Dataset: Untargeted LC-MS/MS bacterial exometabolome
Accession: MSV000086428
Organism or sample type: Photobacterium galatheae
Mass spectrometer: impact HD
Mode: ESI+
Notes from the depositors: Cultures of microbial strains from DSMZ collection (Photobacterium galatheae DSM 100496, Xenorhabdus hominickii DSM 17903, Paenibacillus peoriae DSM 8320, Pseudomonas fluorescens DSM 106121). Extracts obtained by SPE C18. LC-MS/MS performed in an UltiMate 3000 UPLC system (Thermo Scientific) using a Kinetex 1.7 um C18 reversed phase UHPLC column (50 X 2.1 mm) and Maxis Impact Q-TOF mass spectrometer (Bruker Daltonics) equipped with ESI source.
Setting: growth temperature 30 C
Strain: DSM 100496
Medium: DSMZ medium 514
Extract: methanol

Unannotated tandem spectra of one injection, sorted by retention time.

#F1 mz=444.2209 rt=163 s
70.014(10)
86.014(10)
86.049(21)
110.030(15)
116.031(13)
120.040(10)
129.065(22)
132.029(100)
133.032(10)
155.049(10)
156.048(12)
173.061(11)
215.115(9)
301.136(9)

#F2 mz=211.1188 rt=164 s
70.014(26)
86.050(22)
98.016(23)
110.030(9)
114.051(10)
137.034(6)
138.092(33)
153.032(14)
154.040(100)
155.045(8)
155.121(14)
183.121(25)
185.043(8)
211.119(40)

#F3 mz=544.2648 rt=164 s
86.013(15)
86.050(14)
127.049(5)
129.065(6)
132.029(100)
133.031(8)
143.083(6)
155.049(6)
171.047(6)
173.061(10)
189.059(12)
229.096(6)
299.155(8)
464.736(6)

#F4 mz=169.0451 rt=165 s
115.014(19)
116.017(2)
122.044(1)
140.013(2)
141.021(1)
142.030(6)
167.028(1)
169.045(100)

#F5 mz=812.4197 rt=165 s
270.125(10)
283.124(9)
368.218(12)
396.216(17)
471.204(12)
493.238(12)
511.247(18)
568.272(9)
653.367(16)
663.348(12)
681.359(23)
682.362(8)
810.393(9)
812.421(100)

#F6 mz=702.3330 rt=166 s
86.050(47)
132.029(53)
241.097(25)
245.129(24)
258.125(57)
286.123(92)
430.186(29)
458.183(100)
459.186(23)
525.264(34)
543.275(62)
571.272(71)
572.275(21)
702.334(30)

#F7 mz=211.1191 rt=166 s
70.014(44)
86.049(26)
98.016(20)
114.050(28)
119.020(7)
138.092(47)
153.033(19)
154.041(100)
155.046(10)
155.121(18)
166.092(13)
183.121(27)
194.091(7)
211.118(69)

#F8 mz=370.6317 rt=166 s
86.012(29)
86.049(24)
98.932(18)
116.946(12)
132.028(100)
143.083(27)
193.048(10)
286.088(12)
303.109(12)
313.113(46)
314.085(14)
327.108(26)
345.122(63)
360.099(16)

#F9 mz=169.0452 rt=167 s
88.992(1)
115.014(20)
116.016(2)
140.015(1)
141.020(1)
142.029(6)
143.032(1)
167.028(1)
169.045(100)

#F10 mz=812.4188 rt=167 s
136.039(6)
155.050(11)
173.062(13)
246.087(6)
270.126(100)
271.130(15)
396.178(7)
414.191(11)
428.206(7)
446.217(7)
517.293(7)
527.280(18)
545.290(24)
812.420(23)

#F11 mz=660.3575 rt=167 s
86.049(71)
132.028(61)
136.038(82)
171.046(63)
189.058(67)
228.075(84)
246.088(66)
258.127(78)
331.184(80)
396.179(60)
414.189(78)
428.207(64)
527.281(92)
545.292(100)

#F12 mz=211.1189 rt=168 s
70.014(79)
71.994(17)
86.051(10)
98.016(34)
110.028(17)
114.051(54)
119.021(19)
138.092(72)
153.032(15)
154.041(100)
155.121(14)
166.091(11)
183.120(35)
211.119(75)

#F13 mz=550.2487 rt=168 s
132.029(4)
136.039(100)
137.042(8)
177.073(4)
188.043(4)
197.102(13)
205.071(7)
223.084(38)
224.087(5)
225.101(10)
239.081(13)
251.082(6)
312.140(10)
429.206(8)

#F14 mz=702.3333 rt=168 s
86.050(58)
132.028(91)
136.039(43)
240.111(36)
241.097(32)
245.128(28)
258.125(52)
286.123(72)
325.136(34)
430.188(35)
458.183(100)
525.264(34)
543.274(68)
571.273(59)

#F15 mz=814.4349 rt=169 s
155.049(7)
173.062(11)
270.126(100)
271.129(14)
396.178(8)
414.191(10)
428.206(6)
446.219(6)
517.295(8)
527.281(16)
528.282(6)
545.292(20)
546.294(6)
814.435(19)

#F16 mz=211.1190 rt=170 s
70.014(57)
71.994(13)
86.049(10)
98.016(37)
110.028(6)
114.051(37)
127.049(10)
138.092(56)
139.096(6)
153.033(5)
154.041(45)
155.122(9)
183.120(28)
211.120(100)

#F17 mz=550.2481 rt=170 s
86.049(7)
120.042(6)
136.039(100)
137.043(7)
173.061(8)
197.103(15)
205.074(11)
223.084(33)
225.100(9)
239.081(11)
251.083(7)
270.128(11)
312.144(8)
429.207(9)

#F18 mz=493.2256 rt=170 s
70.014(16)
86.050(21)
116.030(9)
120.041(10)
132.029(16)
136.039(65)
155.049(9)
165.023(41)
182.052(100)
197.102(37)
211.119(10)
223.084(36)
225.099(15)
269.094(36)

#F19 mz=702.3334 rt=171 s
86.050(44)
132.028(43)
229.096(25)
241.097(44)
286.123(73)
345.093(26)
355.149(27)
401.159(53)
458.181(77)
469.225(29)
525.264(36)
543.275(100)
544.279(33)
571.272(74)

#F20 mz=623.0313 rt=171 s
120.041(7)
132.029(16)
331.941(7)
393.962(14)
413.968(9)
415.964(9)
455.982(15)
462.228(11)
475.988(15)
477.984(29)
540.004(73)
541.005(8)
558.016(29)
623.032(100)

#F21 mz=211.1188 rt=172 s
70.014(63)
71.993(17)
86.049(9)
98.016(60)
110.030(14)
114.051(47)
138.092(73)
153.033(8)
154.040(67)
161.076(10)
183.121(28)
185.043(9)
195.065(14)
211.120(100)

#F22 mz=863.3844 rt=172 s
132.028(15)
225.063(14)
351.118(26)
397.126(25)
464.208(23)
482.219(51)
510.216(36)
528.227(22)
567.239(46)
568.244(14)
714.313(17)
732.323(34)
733.326(14)
863.385(100)

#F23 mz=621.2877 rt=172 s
86.050(12)
120.042(12)
132.028(31)
177.073(13)
258.126(16)
393.961(17)
413.968(12)
415.964(11)
455.980(16)
462.229(21)
475.988(22)
477.984(37)
540.003(100)
558.015(33)

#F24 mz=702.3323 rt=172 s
86.050(85)
132.028(62)
136.040(46)
189.059(51)
229.095(40)
241.097(42)
270.124(36)
286.123(71)
355.148(37)
401.158(40)
458.181(75)
525.263(52)
543.276(100)
571.268(75)

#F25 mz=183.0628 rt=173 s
98.932(2)
115.014(30)
116.017(3)
116.946(1)
129.035(2)
130.029(1)
134.960(2)
140.015(2)
140.978(1)
142.030(6)
145.947(2)
167.028(3)
168.037(7)
183.063(100)

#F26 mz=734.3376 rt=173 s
132.028(36)
183.084(21)
189.061(24)
201.096(24)
286.086(65)
286.122(23)
371.183(51)
399.178(60)
428.204(23)
456.202(39)
575.281(69)
603.279(75)
604.280(22)
734.340(100)

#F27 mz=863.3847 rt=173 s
132.029(18)
225.064(15)
351.118(29)
397.126(39)
464.208(26)
482.220(54)
510.217(36)
528.227(21)
567.240(58)
568.244(16)
714.313(19)
732.324(42)
733.328(15)
863.384(100)

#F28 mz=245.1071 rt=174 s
70.014(13)
98.015(7)
103.011(4)
120.041(51)
121.045(3)
126.040(3)
131.012(4)
148.042(5)
153.032(10)
154.041(100)
155.043(8)
172.082(13)
217.109(10)
245.107(9)

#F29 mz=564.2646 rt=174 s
86.049(11)
120.041(31)
132.028(58)
155.084(7)
177.073(22)
183.085(8)
201.097(100)
202.102(9)
229.096(49)
229.132(16)
279.116(8)
286.122(72)
287.127(9)
405.205(19)

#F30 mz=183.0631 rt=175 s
91.009(6)
115.014(24)
116.020(2)
116.947(2)
130.028(2)
138.022(4)
140.016(2)
142.030(8)
145.948(2)
163.957(2)
167.031(4)
168.038(11)
181.045(2)
183.063(100)

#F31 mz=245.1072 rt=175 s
70.014(14)
98.016(8)
103.011(9)
111.985(4)
120.041(52)
126.041(4)
137.036(5)
148.043(4)
153.032(9)
154.041(100)
155.044(9)
172.082(16)
217.107(7)
245.108(10)

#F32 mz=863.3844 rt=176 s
132.028(20)
286.088(20)
351.119(19)
397.127(43)
482.220(49)
510.217(39)
528.230(22)
567.239(66)
568.243(20)
585.252(22)
704.326(25)
732.323(48)
733.325(18)
863.386(100)

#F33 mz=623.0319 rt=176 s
132.028(7)
289.924(5)
331.940(9)
351.949(7)
393.962(15)
413.969(13)
415.964(9)
455.981(15)
475.989(17)
477.985(30)
540.003(81)
541.004(10)
558.016(28)
623.033(100)

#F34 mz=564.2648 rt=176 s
86.049(32)
120.041(91)
132.028(97)
171.047(76)
189.058(29)
201.097(100)
229.096(56)
229.131(24)
256.148(28)
261.104(28)
284.143(46)
286.122(61)
318.130(76)
403.226(32)

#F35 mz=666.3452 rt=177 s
86.050(9)
132.029(29)
169.102(9)
189.059(8)
215.117(7)
266.095(20)
337.173(54)
338.179(11)
365.171(43)
366.175(9)
394.200(14)
422.196(100)
423.200(24)
535.286(12)

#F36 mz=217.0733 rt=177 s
90.902(7)
98.932(32)
116.946(22)
118.025(33)
130.027(100)
131.032(6)
132.921(17)
134.960(20)
150.936(23)
152.974(14)
156.034(8)
157.044(59)
158.029(17)
168.947(6)

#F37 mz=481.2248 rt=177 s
86.050(30)
110.031(7)
120.042(32)
132.028(6)
166.055(66)
167.060(6)
177.072(6)
201.097(100)
202.100(10)
207.088(16)
229.096(22)
235.086(6)
253.098(39)
316.134(6)

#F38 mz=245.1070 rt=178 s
70.014(7)
91.009(3)
98.016(15)
103.011(6)
120.042(72)
121.045(3)
130.028(3)
153.033(12)
154.041(100)
155.048(4)
172.082(14)
200.990(4)
217.109(8)
245.107(14)

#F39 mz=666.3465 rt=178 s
70.014(22)
86.013(23)
86.050(18)
132.028(50)
136.039(26)
155.048(31)
212.076(19)
229.093(18)
229.133(52)
266.094(22)
337.174(60)
365.167(36)
394.197(30)
422.195(100)

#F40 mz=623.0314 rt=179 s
331.940(6)
351.946(6)
393.961(12)
413.967(10)
415.963(10)
455.980(13)
457.976(4)
475.989(13)
477.984(26)
478.981(4)
540.003(69)
541.007(8)
558.014(25)
623.032(100)

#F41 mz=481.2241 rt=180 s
86.049(23)
120.041(28)
127.049(10)
132.030(13)
155.087(9)
166.055(57)
167.060(12)
201.096(100)
202.098(11)
207.087(13)
229.095(24)
239.056(25)
253.097(39)
319.080(18)

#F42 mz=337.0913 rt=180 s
84.033(36)
100.999(19)
110.030(21)
120.041(33)
127.020(21)
130.049(29)
147.078(12)
161.013(72)
170.999(15)
189.012(100)
244.144(10)
272.096(26)
292.968(12)
335.134(13)

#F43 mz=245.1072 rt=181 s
70.014(15)
98.016(33)
103.011(10)
111.986(4)
120.042(98)
121.045(8)
126.039(4)
131.012(4)
153.033(12)
154.040(100)
155.044(7)
172.082(14)
217.110(8)
245.108(12)

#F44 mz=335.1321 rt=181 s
84.033(49)
100.998(22)
127.019(30)
130.049(24)
137.005(6)
147.079(8)
149.026(9)
161.014(77)
170.999(20)
189.012(100)
190.014(12)
191.010(8)
272.095(15)
335.131(12)

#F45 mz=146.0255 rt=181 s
88.995(7)
90.002(4)
91.009(100)
92.013(5)
96.965(7)
103.971(3)
104.991(3)
116.009(3)
117.017(59)
118.025(78)
119.030(4)

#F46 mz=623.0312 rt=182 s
289.925(4)
331.940(7)
351.946(5)
353.942(4)
393.961(14)
413.968(10)
415.964(9)
455.981(12)
475.987(19)
477.984(27)
540.003(75)
541.006(7)
558.015(26)
623.032(100)

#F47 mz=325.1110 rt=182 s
78.918(19)
106.956(100)
108.952(13)
117.992(54)
120.041(16)
123.986(13)
142.052(17)
147.023(82)
157.011(29)
173.009(15)
178.006(39)
195.035(67)
245.108(18)
307.099(28)

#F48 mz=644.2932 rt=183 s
86.050(27)
136.039(59)
166.055(23)
201.097(33)
207.087(12)
229.095(15)
251.082(42)
253.097(44)
279.080(100)
280.084(19)
316.134(20)
392.174(20)
479.209(18)
644.292(15)

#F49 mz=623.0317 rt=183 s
331.940(6)
351.951(5)
353.943(5)
393.961(14)
413.969(9)
415.963(12)
455.979(14)
457.979(4)
475.988(16)
477.983(27)
540.003(82)
541.005(10)
558.015(27)
623.032(100)

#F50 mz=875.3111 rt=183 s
112.010(20)
138.019(21)
154.028(10)
168.035(28)
186.047(8)
204.060(10)
256.074(5)
274.084(100)
275.088(10)
366.128(32)
477.178(8)
639.238(38)
640.238(14)
875.312(8)

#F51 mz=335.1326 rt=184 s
84.033(21)
86.050(15)
98.932(10)
100.998(14)
110.029(11)
120.041(100)
127.019(11)
130.049(15)
149.026(12)
161.012(33)
171.000(11)
189.012(41)
197.947(9)
215.961(12)

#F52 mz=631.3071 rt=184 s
86.050(26)
120.042(23)
132.029(35)
156.045(28)
171.046(100)
189.073(44)
199.081(21)
217.073(27)
256.145(69)
284.143(60)
286.125(20)
330.137(20)
387.158(63)
415.209(27)

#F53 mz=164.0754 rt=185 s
76.989(1)
79.005(14)
95.005(2)
103.011(22)
104.015(3)
105.002(4)
105.027(100)
106.031(10)

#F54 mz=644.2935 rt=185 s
86.050(33)
120.042(18)
136.040(75)
166.055(30)
201.097(52)
207.087(26)
229.095(26)
251.083(43)
253.097(60)
279.080(100)
280.081(20)
316.135(23)
479.210(24)
644.292(23)

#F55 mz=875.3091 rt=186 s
112.009(16)
120.041(14)
138.020(24)
154.027(14)
156.045(14)
168.035(28)
186.046(15)
189.058(18)
227.080(14)
270.128(21)
274.084(100)
275.087(20)
366.129(23)
639.236(53)

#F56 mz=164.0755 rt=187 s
76.989(1)
79.005(15)
95.005(3)
103.011(16)
104.017(1)
105.002(6)
105.028(100)
106.031(6)
144.009(1)

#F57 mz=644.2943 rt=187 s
86.050(45)
120.042(50)
136.039(73)
156.045(21)
166.055(32)
189.059(27)
199.081(29)
201.097(60)
207.088(32)
229.098(30)
251.081(48)
253.098(45)
279.079(100)
644.301(26)

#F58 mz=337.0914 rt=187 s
70.014(30)
84.033(33)
101.906(18)
110.030(100)
120.042(84)
129.063(19)
130.047(13)
147.079(26)
181.043(16)
197.947(26)
215.961(26)
244.144(22)
266.142(14)
337.091(16)

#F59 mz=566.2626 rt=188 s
70.014(21)
86.049(29)
110.030(27)
120.042(86)
132.028(100)
155.085(56)
171.046(25)
177.073(39)
203.093(97)
207.088(24)
227.077(30)
231.094(58)
288.119(62)
407.204(35)

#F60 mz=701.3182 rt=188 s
86.049(19)
120.042(22)
136.039(46)
166.055(21)
193.070(76)
201.097(100)
207.088(20)
221.069(34)
229.095(34)
253.099(52)
261.141(25)
316.135(31)
336.106(64)
421.201(37)

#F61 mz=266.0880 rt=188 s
134.010(29)
135.010(2)
149.967(2)
152.023(5)
164.992(12)
166.995(5)
182.021(100)
183.023(7)
184.018(3)
194.022(3)
205.028(3)
231.047(3)
248.076(5)
266.088(5)

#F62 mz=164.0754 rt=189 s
79.005(10)
80.007(2)
91.010(2)
95.003(4)
103.011(17)
104.015(2)
105.002(5)
105.027(100)
106.031(10)
117.029(3)
140.980(2)
143.036(4)
144.047(5)
155.027(2)

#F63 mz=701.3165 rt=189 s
86.050(26)
120.041(30)
136.040(37)
193.071(72)
201.097(100)
207.087(38)
221.066(49)
227.081(26)
229.095(33)
253.098(62)
316.136(24)
336.106(72)
421.200(38)
481.227(27)

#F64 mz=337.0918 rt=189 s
70.013(33)
84.033(15)
101.907(13)
110.030(100)
120.041(48)
129.064(18)
130.048(25)
147.077(14)
197.948(25)
215.960(25)
226.108(13)
244.143(26)
292.969(29)
337.090(23)

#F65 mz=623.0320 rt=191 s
331.941(7)
351.947(4)
393.961(10)
413.968(8)
415.964(9)
455.981(12)
457.979(4)
475.989(14)
477.984(28)
540.004(73)
541.007(9)
558.014(22)
623.033(100)

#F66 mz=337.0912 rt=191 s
70.014(26)
84.035(18)
110.029(100)
116.032(17)
120.041(47)
129.065(25)
147.076(34)
167.087(15)
215.961(14)
217.110(17)
226.132(18)
244.145(39)
266.140(18)
337.092(27)

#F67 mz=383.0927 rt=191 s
84.033(6)
110.031(12)
120.042(9)
124.952(40)
142.967(75)
143.970(4)
160.980(82)
178.993(100)
179.996(4)
210.065(7)
229.013(5)
247.028(26)
248.031(4)
338.172(5)

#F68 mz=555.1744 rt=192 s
110.030(8)
124.952(14)
136.040(11)
142.967(31)
160.981(48)
178.994(47)
211.001(8)
229.016(24)
247.028(100)
248.030(8)
265.043(8)
315.062(32)
333.075(10)
401.107(8)

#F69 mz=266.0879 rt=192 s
106.994(2)
109.010(2)
134.009(23)
152.023(5)
164.992(11)
166.995(4)
182.020(100)
183.023(8)
184.017(3)
194.023(3)
205.030(4)
231.048(4)
248.077(6)
266.089(5)

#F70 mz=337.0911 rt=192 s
70.014(29)
84.034(22)
110.030(100)
116.028(14)
120.042(26)
129.065(32)
130.048(18)
139.089(11)
147.076(26)
215.963(26)
244.144(35)
266.149(10)
292.969(17)
337.094(19)

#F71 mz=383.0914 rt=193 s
70.014(11)
84.033(23)
86.048(13)
110.029(17)
120.042(12)
124.953(20)
142.966(57)
146.025(9)
160.980(100)
178.993(79)
179.998(8)
182.020(12)
197.003(9)
247.027(18)

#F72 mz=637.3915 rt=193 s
70.014(14)
86.049(19)
120.042(26)
136.040(20)
156.046(17)
189.058(17)
199.081(37)
201.097(18)
207.086(24)
227.081(24)
229.130(42)
326.195(100)
327.194(19)
637.392(28)

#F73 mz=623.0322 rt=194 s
289.926(4)
331.940(6)
351.948(7)
393.961(14)
413.970(9)
415.963(10)
455.981(13)
457.976(4)
475.988(15)
477.984(32)
540.003(79)
541.007(9)
558.014(25)
623.032(100)

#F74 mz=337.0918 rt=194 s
70.014(34)
84.034(31)
106.955(16)
110.030(100)
120.041(28)
129.064(26)
130.048(30)
147.080(35)
195.032(22)
215.959(53)
226.130(12)
244.145(39)
292.969(30)
337.091(18)

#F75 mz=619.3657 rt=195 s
86.049(6)
201.097(6)
331.940(9)
351.949(7)
393.960(18)
413.968(14)
415.963(15)
455.982(15)
457.974(6)
475.989(20)
477.983(42)
540.003(100)
541.006(8)
558.015(35)

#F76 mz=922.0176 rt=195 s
120.043(5)
132.029(5)
136.039(5)
155.048(5)
187.080(4)
189.062(4)
201.098(4)
207.089(5)
227.078(13)
229.092(4)
270.126(12)
348.177(4)
789.987(4)
922.016(100)

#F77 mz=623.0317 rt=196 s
289.925(5)
331.941(9)
351.948(6)
353.943(4)
393.961(16)
413.969(14)
415.963(13)
455.981(14)
475.988(18)
477.983(30)
540.003(80)
541.008(10)
558.014(29)
623.032(100)

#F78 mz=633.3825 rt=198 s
86.050(64)
171.046(30)
187.116(61)
201.097(53)
215.114(53)
245.165(71)
258.089(65)
270.126(41)
276.100(32)
284.144(57)
353.171(34)
371.182(78)
389.194(53)
633.382(100)

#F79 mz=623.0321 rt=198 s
289.924(4)
331.939(7)
351.949(5)
393.961(12)
413.968(10)
415.964(9)
455.980(14)
457.976(5)
475.988(14)
477.985(26)
540.003(73)
541.006(10)
558.015(29)
623.033(100)

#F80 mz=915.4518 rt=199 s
199.082(4)
207.087(5)
227.079(13)
235.085(8)
245.093(9)
324.141(7)
341.165(4)
342.154(100)
343.156(27)
348.177(5)
568.261(24)
569.266(6)
574.285(5)
915.451(22)

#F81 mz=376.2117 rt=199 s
86.051(13)
116.030(30)
120.042(100)
121.047(5)
129.064(7)
132.042(4)
141.067(5)
149.022(9)
151.014(6)
170.030(5)
174.097(10)
233.141(15)
274.955(7)
292.967(10)

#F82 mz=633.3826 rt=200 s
86.049(67)
171.045(38)
173.098(41)
187.116(79)
201.097(59)
215.115(63)
245.165(64)
258.090(68)
276.102(40)
284.143(54)
353.172(39)
371.182(86)
389.193(67)
633.384(100)

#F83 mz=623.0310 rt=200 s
289.927(4)
331.942(8)
351.948(6)
393.961(15)
413.969(13)
415.963(9)
455.981(15)
457.977(4)
475.987(16)
477.984(30)
540.003(77)
541.006(11)
558.014(29)
623.032(100)

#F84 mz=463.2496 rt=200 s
86.050(7)
87.009(2)
110.031(2)
116.031(16)
120.042(15)
144.044(2)
162.060(4)
163.064(2)
207.088(100)
208.090(15)
229.132(4)
235.085(24)
236.089(3)
348.180(2)

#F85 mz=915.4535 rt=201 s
70.015(8)
189.057(11)
199.080(13)
201.094(8)
227.078(20)
235.088(15)
324.137(9)
342.154(100)
343.157(15)
348.179(14)
470.220(8)
568.262(15)
569.258(10)
915.440(19)

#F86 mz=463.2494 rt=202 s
70.013(2)
86.049(11)
87.009(2)
110.030(2)
116.030(15)
120.041(25)
121.046(2)
162.060(6)
207.087(100)
208.091(13)
229.130(4)
233.140(4)
235.086(25)
236.087(2)

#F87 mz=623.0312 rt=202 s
289.925(4)
331.941(7)
351.948(5)
393.960(15)
413.968(11)
415.963(9)
455.981(13)
457.979(4)
475.988(16)
477.984(29)
540.004(77)
541.005(7)
558.014(27)
623.032(100)

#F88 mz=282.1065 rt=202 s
70.012(7)
98.931(8)
102.926(7)
110.030(9)
130.027(41)
131.031(6)
157.044(100)
158.046(10)
169.046(17)
178.963(6)
185.043(65)
186.051(7)
237.083(7)
282.104(23)

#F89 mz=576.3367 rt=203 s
70.014(8)
110.030(8)
116.030(15)
120.042(100)
136.039(11)
183.083(9)
201.097(16)
229.131(17)
233.142(8)
330.169(42)
331.170(18)
348.181(15)
461.266(8)
574.239(9)

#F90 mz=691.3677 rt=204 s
86.049(12)
120.041(29)
201.097(36)
207.088(21)
229.095(39)
229.133(16)
235.086(18)
298.124(100)
299.127(14)
316.136(50)
445.202(46)
446.205(12)
463.212(28)
576.300(19)

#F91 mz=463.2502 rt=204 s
70.015(3)
86.050(17)
110.030(11)
116.031(17)
120.042(21)
129.064(3)
156.042(3)
162.060(5)
207.087(100)
208.089(13)
229.133(6)
233.142(3)
235.086(21)
236.089(5)
